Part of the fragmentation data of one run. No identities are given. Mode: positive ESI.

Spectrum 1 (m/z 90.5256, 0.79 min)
79.018|239,87.004|239,88.024|999,90.527|295

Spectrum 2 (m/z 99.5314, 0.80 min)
87.002|467,88.024|999,91.023|458,97.026|448,97.990|177

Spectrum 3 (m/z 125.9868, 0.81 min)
78.996|494,84.960|999,98.045|714,101.006|461,119.049|626

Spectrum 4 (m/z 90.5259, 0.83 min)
79.019|645,85.179|211,88.020|744,88.042|496,88.131|242,88.522|379,90.526|999

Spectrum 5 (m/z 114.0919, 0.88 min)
108.956|65,114.092|999

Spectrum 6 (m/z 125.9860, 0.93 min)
80.058|457,84.961|999,85.027|364,89.940|333,125.985|503

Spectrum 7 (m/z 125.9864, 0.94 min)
84.961|999,99.042|514

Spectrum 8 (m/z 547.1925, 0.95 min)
115.959|142,233.079|230,234.082|77,262.921|80,296.958|81,337.104|999,337.154|74,338.106|291,392.355|99,519.520|77

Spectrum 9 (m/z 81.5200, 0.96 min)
81.067|999

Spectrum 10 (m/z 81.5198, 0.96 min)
79.018|999

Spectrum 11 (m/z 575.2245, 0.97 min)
261.107|260,276.956|144,296.910|164,337.104|774,337.154|159,365.133|999,366.139|432,499.697|144,521.875|157,532.318|147

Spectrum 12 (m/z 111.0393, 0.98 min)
79.017|456,82.009|482,87.003|568,91.027|474,96.951|215,97.026|999,99.012|939,100.027|431,111.043|517

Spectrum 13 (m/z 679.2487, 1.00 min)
217.057|196,286.066|231,337.102|975,338.103|196,340.220|224,365.133|999,366.134|396,384.959|193,607.580|224,651.781|196

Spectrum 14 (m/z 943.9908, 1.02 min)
119.078|364,149.064|285,365.132|256,385.443|290,398.924|266,619.458|256,642.173|276,757.015|256,783.221|310,943.994|999

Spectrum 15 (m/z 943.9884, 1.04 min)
229.934|260,233.077|270,261.115|395,581.285|285,626.629|330,723.164|280,754.009|290,756.435|310,794.535|375,943.992|999

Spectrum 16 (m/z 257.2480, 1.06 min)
95.085|647,117.090|894,125.098|666,163.038|571,181.089|628,200.082|599,212.207|542,219.203|580,239.139|999,257.250|885

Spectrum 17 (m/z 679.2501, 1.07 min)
232.071|219,318.200|191,337.104|823,338.114|242,365.136|999,366.138|277,390.698|312,517.989|281,635.008|250,643.614|226

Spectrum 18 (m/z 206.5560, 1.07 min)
105.033|999,133.101|509,137.099|444,143.998|537,149.093|444,165.060|490,180.010|666,183.993|564,188.150|518,204.054|601

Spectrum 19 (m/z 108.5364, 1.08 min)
87.002|888,88.023|592,96.012|728,97.030|801,102.060|493,106.039|999

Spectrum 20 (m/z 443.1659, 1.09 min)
127.005|200,149.058|234,212.100|230,233.081|999,257.143|251,267.054|225,358.073|293,398.991|247,417.078|217,441.077|204

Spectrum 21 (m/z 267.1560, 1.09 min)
125.136|490,168.116|803,179.000|598,200.074|441,209.079|548,223.047|392,233.998|685,239.068|509,257.010|382,267.156|999

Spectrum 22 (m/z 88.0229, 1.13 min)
78.005|999

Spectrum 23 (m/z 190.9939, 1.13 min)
88.077|247,105.034|186,131.109|205,131.959|205,144.001|395,150.968|205,158.040|247,167.979|999,169.017|239,183.031|205

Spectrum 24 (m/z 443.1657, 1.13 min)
110.063|320,152.820|302,223.023|284,233.078|999,234.081|342,234.121|320,251.021|289,271.078|266,360.251|249,416.242|240

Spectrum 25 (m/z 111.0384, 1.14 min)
87.002|470,88.022|999,88.079|213,97.030|470,99.013|538,109.032|137

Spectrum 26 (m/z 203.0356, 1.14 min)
121.974|565,139.970|622,143.996|999,158.030|519,160.074|650,162.010|471,179.080|613,180.023|575,197.015|537,198.883|537

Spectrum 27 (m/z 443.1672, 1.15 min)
189.938|225,233.077|999,234.085|210,236.086|202,261.109|198,285.175|213,321.878|232,325.103|217,376.108|236,441.299|202

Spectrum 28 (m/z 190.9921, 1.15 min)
105.979|375,130.086|211,141.953|211,143.995|265,144.961|225,152.040|225,157.114|215,166.985|315,167.977|999,177.008|241

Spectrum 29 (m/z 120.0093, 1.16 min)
84.959|605,88.021|431,97.063|302,97.992|999,98.903|82,100.024|495,107.036|467,120.008|110

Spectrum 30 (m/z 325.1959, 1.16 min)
105.073|782,106.035|927,109.101|840,146.851|854,182.908|927,201.009|999,209.191|811,239.061|854,305.161|840,325.199|854

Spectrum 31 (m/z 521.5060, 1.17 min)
105.034|601,149.063|574,179.107|518,233.079|564,250.904|518,295.090|518,365.147|583,445.124|638,469.325|703,498.489|999

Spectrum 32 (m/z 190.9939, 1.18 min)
98.955|279,105.965|300,125.988|326,126.949|283,150.969|467,160.054|270,165.983|270,167.978|999,168.972|339,190.993|287

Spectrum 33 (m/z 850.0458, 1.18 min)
105.034|584,237.978|691,390.133|691,431.947|935,631.406|563,675.969|627,730.174|627,806.132|584,808.000|999,808.983|659

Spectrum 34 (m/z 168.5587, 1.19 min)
105.977|556,124.031|565,126.994|495,127.952|547,128.022|495,129.875|530,144.962|539,149.965|999,152.069|530,161.999|495

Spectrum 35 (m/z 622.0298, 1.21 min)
99.046|346,245.019|251,248.910|215,255.079|203,269.943|275,432.956|211,531.191|215,538.893|275,544.544|290,622.031|999

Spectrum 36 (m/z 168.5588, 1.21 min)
126.976|736,133.078|710,135.954|696,139.050|657,141.055|763,144.002|855,145.040|788,149.951|710,149.975|828,156.052|999

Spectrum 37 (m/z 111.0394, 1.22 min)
88.024|999,93.026|647,97.029|684,98.947|509,99.010|546,100.012|398,108.920|74

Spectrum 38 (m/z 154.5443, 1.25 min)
81.065|563,93.035|595,95.085|999,105.032|521,109.099|414,113.961|489,114.874|510,143.002|531,143.071|478,152.074|850

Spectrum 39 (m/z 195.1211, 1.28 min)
133.084|809,135.102|408,154.971|408,166.984|416,171.974|379,173.037|394,178.928|569,179.072|999,179.104|394,180.090|489

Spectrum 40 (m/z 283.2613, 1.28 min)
105.032|656,133.083|999,134.034|627,140.998|607,163.147|627,195.174|696,216.919|656,223.139|656,225.118|637,265.258|627

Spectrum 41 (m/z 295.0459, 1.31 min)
139.050|504,160.999|417,179.006|999,207.062|452,215.019|400,235.045|886,249.065|504,285.064|400,290.962|434,295.042|469

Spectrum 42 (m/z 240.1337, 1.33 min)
81.070|390,109.107|318,117.092|406,141.095|324,163.075|999,163.097|406,164.077|626,183.080|318,197.048|362,222.157|428

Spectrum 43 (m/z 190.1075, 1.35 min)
116.967|700,125.986|958,130.085|999,139.979|680,143.996|756,144.061|645,149.966|916,167.976|839,178.079|624,190.105|777

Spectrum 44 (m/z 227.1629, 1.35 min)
105.033|712,109.099|297,113.144|301,127.086|269,149.061|999,162.009|274,183.107|338,200.023|415,212.102|283,227.160|269

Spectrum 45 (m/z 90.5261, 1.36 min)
78.938|165,79.015|606,88.023|999

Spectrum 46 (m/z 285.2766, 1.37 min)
107.081|369,109.066|482,193.075|383,233.901|411,240.154|418,247.244|383,266.223|453,266.252|446,267.171|496,285.277|999

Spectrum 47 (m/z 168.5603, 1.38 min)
84.958|749,134.950|702,139.047|738,139.982|999,143.002|725,149.968|714,151.100|987,164.007|678,166.052|678,166.979|761

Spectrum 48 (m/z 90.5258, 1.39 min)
79.017|227,88.022|999

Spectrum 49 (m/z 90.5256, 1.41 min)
79.019|307,80.033|320,87.007|285,88.024|999

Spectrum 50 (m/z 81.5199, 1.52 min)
79.023|529,79.146|999

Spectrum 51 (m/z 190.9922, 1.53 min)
97.063|170,105.048|213,130.087|310,138.076|178,140.981|192,144.074|173,149.965|383,150.965|262,155.107|267,167.978|999

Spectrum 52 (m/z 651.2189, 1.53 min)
305.015|118,311.196|111,337.105|999,338.108|260,340.117|98,340.290|92,366.135|111,452.034|102,517.917|94,599.769|129

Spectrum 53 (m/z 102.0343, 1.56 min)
79.017|745,84.959|246,88.022|999,88.077|62,89.024|114,91.036|120,93.900|95,97.029|487,100.030|148

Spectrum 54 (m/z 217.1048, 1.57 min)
105.034|278,144.002|223,149.073|189,158.083|237,179.001|323,181.014|237,195.048|360,197.009|271,204.051|299,217.107|999

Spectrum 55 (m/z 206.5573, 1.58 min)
105.032|999,116.961|426,117.002|450,125.987|434,143.998|434,145.102|491,182.115|450,182.983|614,195.130|524,197.010|410

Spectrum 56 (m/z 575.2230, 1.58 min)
233.093|267,261.114|405,305.102|250,337.105|834,338.106|193,365.132|999,366.142|200,368.295|292,440.902|211,494.576|257

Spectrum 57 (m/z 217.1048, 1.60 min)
105.037|299,133.928|290,174.964|309,176.934|372,179.000|468,185.084|309,192.942|314,197.013|309,204.039|299,217.103|999

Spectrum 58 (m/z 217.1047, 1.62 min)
97.102|202,105.034|158,126.001|156,139.073|138,159.014|220,179.003|169,194.945|217,195.048|506,211.016|220,217.104|999

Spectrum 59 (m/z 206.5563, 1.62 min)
105.035|765,106.039|661,125.985|843,143.996|753,183.004|753,185.052|999,189.019|661,195.054|726,196.047|597,204.051|726

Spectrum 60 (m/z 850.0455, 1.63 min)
172.099|430,233.083|445,286.008|408,337.092|408,432.042|474,513.019|430,549.962|481,807.999|999,808.995|685,850.045|729

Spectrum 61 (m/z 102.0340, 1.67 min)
79.017|495,79.975|73,81.015|160,84.959|257,88.024|999,91.028|131,97.028|451,97.102|32,100.034|117

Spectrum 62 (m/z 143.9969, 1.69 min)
84.045|333,84.959|838,86.062|387,97.988|252,101.068|333,104.012|269,125.988|736,126.950|344,131.036|355,143.999|999

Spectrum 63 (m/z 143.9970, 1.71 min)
84.958|788,109.028|385,116.969|341,123.019|372,124.058|323,125.098|360,125.984|999,127.002|366,134.963|440,143.995|583

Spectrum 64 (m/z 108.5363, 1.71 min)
79.017|500,88.038|984,92.905|76,95.031|863,97.028|999,99.016|590,106.035|848

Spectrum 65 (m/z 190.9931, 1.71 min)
87.041|804,105.964|231,122.971|329,125.987|463,130.088|577,131.964|244,137.948|244,143.996|357,166.984|219,167.977|999

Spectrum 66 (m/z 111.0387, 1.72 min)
91.029|843,96.010|952,97.030|609,100.029|983,101.030|999

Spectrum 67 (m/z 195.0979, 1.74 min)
109.024|733,110.976|653,130.990|999,133.057|852,133.087|772,134.943|852,137.139|772,144.048|706,154.971|733,192.048|706

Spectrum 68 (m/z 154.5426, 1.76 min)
105.034|953,112.091|380,130.084|426,136.929|403,139.015|434,142.045|503,145.013|681,145.030|527,145.064|619,152.044|999

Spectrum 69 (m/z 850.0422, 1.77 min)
105.036|283,247.940|217,337.104|205,461.728|228,525.095|325,663.097|205,663.451|213,787.332|248,807.997|999,850.050|283

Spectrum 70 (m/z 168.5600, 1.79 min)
99.042|813,105.035|785,111.009|913,117.002|970,126.955|785,139.985|999,144.960|828,148.055|999,156.079|928,163.020|742

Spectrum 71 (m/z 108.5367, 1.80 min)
86.007|943,87.002|763,88.023|694,106.035|999

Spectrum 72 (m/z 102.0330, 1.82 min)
79.017|758,79.099|56,84.960|95,88.023|999,91.023|120,97.028|508,100.030|142

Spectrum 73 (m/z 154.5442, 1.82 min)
97.988|521,105.036|999,109.099|584,113.961|638,114.097|531,119.041|808,119.080|584,133.065|574,137.057|584,139.991|755

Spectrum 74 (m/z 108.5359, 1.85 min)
79.019|463,83.971|131,86.007|373,87.004|999,97.028|379,98.010|205,106.037|363

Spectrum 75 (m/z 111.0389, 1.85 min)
84.976|611,87.003|378,88.022|601,88.077|271,90.009|689,92.041|679,93.035|504,96.011|524,97.029|999,106.033|562

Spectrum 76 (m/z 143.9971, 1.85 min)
82.088|405,84.963|999,86.062|430,105.034|379,125.101|329,125.988|436,127.043|316,134.027|854,139.982|310,143.998|708

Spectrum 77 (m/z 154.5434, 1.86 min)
88.019|656,94.961|414,109.099|999,113.968|454,115.032|575,143.976|515,145.021|454,147.082|515,148.053|504,152.037|545

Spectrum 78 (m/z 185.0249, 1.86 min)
85.100|547,105.037|641,134.059|579,142.960|631,143.995|999,159.014|662,163.007|589,163.968|599,165.981|568,168.924|599

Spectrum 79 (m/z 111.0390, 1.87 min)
77.997|355,79.019|289,87.006|328,88.024|732,95.981|240,97.028|999,97.990|207,99.015|977,105.016|360,109.041|306

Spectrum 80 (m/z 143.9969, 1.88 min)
84.959|999,104.007|260,116.002|246,120.985|223,122.023|270,124.985|284,125.985|739,133.019|289,140.041|289,143.998|516

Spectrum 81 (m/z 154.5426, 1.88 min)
88.071|415,105.035|999,107.051|123,109.962|323,127.041|484,131.013|407,137.090|277,143.038|323,143.059|500,152.044|446

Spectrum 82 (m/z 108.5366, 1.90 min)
83.017|733,87.002|655,88.021|688,97.027|999,105.042|533,106.033|611

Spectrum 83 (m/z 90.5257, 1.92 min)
79.016|326,82.559|326,87.005|357,88.023|999,88.174|83,88.654|150

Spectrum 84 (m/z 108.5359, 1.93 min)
79.028|999,98.017|686,98.986|470

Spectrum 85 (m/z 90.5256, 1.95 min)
75.008|464,79.018|999,79.182|134,79.522|415,83.416|35,87.516|408,88.022|950,88.518|345

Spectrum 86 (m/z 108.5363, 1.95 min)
87.000|209,88.023|371,89.509|367,98.514|999,106.037|262

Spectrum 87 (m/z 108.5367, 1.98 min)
79.051|500,86.003|999,97.032|844,97.990|982,98.057|999

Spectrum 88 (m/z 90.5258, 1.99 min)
76.552|84,79.018|542,82.539|366,83.022|35,88.022|999

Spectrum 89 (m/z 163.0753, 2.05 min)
84.961|441,105.034|999,125.990|250,139.947|262,139.982|487,145.005|258,152.064|237,153.059|191,161.041|408,163.074|816

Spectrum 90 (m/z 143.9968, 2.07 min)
81.072|380,84.959|503,98.959|401,109.028|421,119.838|353,121.965|380,122.020|462,125.099|421,127.038|374,144.000|999

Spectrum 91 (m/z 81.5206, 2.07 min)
77.627|193,79.016|999,79.520|568

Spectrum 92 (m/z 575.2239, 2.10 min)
233.083|560,247.083|166,261.110|398,337.103|676,345.111|180,365.136|999,367.144|173,447.010|197,507.142|187,524.635|197

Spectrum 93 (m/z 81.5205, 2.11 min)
77.368|256,79.018|999

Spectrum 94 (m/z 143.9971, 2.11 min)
84.959|999,110.976|261,116.006|293,119.960|214,122.021|267,125.099|298,125.987|251,127.997|241,131.961|194,134.027|293

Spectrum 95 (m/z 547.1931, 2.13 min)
228.963|99,233.075|138,234.086|135,295.084|99,337.106|999,338.106|430,338.163|101,339.112|98,452.521|99,527.011|104

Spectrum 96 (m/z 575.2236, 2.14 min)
209.940|333,234.092|410,261.109|480,337.104|999,338.103|584,365.135|540,366.137|639,462.177|410,470.346|322,554.363|377

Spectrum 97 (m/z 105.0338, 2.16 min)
95.048|264,105.035|999

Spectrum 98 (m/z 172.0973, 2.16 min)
108.088|335,111.079|318,132.004|999,139.036|545,141.059|329,150.018|426,150.051|397,150.124|352,160.079|409,172.099|676

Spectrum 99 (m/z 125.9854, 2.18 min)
84.962|999,86.913|110,95.044|450,102.970|609,108.038|340,114.027|589,125.983|589

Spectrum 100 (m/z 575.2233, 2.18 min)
261.111|577,337.108|469,339.124|381,365.136|999,365.223|427,366.134|659,389.058|330,506.148|350,531.507|355,547.047|366

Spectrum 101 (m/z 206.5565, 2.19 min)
105.034|999,115.040|463,125.991|581,137.987|500,147.089|554,149.022|618,183.174|563,194.980|454,195.136|481,204.969|436

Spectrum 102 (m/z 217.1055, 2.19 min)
75.060|197,105.035|242,144.105|266,153.017|207,161.066|187,176.936|242,184.120|277,195.054|232,204.051|249,217.103|999

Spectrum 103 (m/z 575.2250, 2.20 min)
149.068|182,173.099|243,261.110|318,337.105|808,337.159|204,338.105|269,365.136|999,366.136|285,411.494|250,501.209|188

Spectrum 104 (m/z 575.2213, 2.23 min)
233.074|364,261.113|344,289.080|320,308.913|283,337.102|999,338.105|412,365.139|433,366.138|400,460.076|239,466.199|263

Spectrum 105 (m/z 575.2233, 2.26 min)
233.083|304,261.109|304,330.875|219,337.102|500,338.109|314,365.138|999,365.173|226,366.137|243,371.940|223,378.979|273

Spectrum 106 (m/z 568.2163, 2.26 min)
105.034|342,208.063|381,254.101|629,276.073|359,337.108|999,338.115|491,365.192|364,460.520|337,464.980|359,520.001|353

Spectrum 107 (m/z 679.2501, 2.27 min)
284.119|185,336.979|220,337.107|713,365.136|999,366.142|490,405.458|201,413.683|210,452.089|223,521.044|223,601.738|189

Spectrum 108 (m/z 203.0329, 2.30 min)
130.087|999,139.987|522,143.050|492,143.996|500,144.100|692,156.067|476,162.008|761,178.994|515,185.014|469,188.129|507

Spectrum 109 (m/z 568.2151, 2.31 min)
254.102|999,337.103|979,337.143|469,338.107|435,365.133|584,506.430|489,518.999|605,528.015|510,537.464|442,540.002|421

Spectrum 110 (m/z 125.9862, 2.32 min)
79.083|378,84.959|999,88.062|228,89.048|145,96.999|207,102.966|228,104.016|290,109.101|264,111.996|186,114.027|186

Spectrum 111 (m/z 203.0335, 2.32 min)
97.988|375,114.970|350,130.084|356,142.062|287,143.996|999,162.007|343,167.105|343,170.102|431,179.002|356,180.977|456

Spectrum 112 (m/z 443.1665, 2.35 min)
196.089|180,226.935|200,233.080|999,243.034|184,273.079|190,295.193|214,331.219|244,359.240|194,373.795|180,441.207|194

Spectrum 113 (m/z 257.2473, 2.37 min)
84.959|321,103.069|321,129.057|333,198.037|339,215.116|415,228.132|427,236.065|427,237.968|339,241.193|380,257.249|999

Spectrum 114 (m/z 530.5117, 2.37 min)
321.254|899,324.932|828,337.091|928,338.002|913,367.106|885,370.895|885,399.126|999,405.999|799,452.449|814,461.237|785

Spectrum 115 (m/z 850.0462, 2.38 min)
260.855|749,299.919|562,359.226|603,363.037|562,453.871|635,475.108|791,476.003|603,642.546|645,808.010|999,850.056|926

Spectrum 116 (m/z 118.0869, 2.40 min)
116.987|250,118.006|475,118.032|134,118.087|999,118.125|55

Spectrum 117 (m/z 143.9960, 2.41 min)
84.960|729,85.965|450,100.029|540,105.032|450,120.023|360,122.013|333,125.990|387,132.966|495,136.086|513,143.998|999

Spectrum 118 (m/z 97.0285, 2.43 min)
84.961|999,86.001|711,87.007|757

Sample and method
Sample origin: Homo sapiens
Acquired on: maXis (Bruker Daltonics maXis series)
Preparation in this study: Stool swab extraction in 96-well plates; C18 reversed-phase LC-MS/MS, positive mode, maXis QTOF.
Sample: material: human stool
Study: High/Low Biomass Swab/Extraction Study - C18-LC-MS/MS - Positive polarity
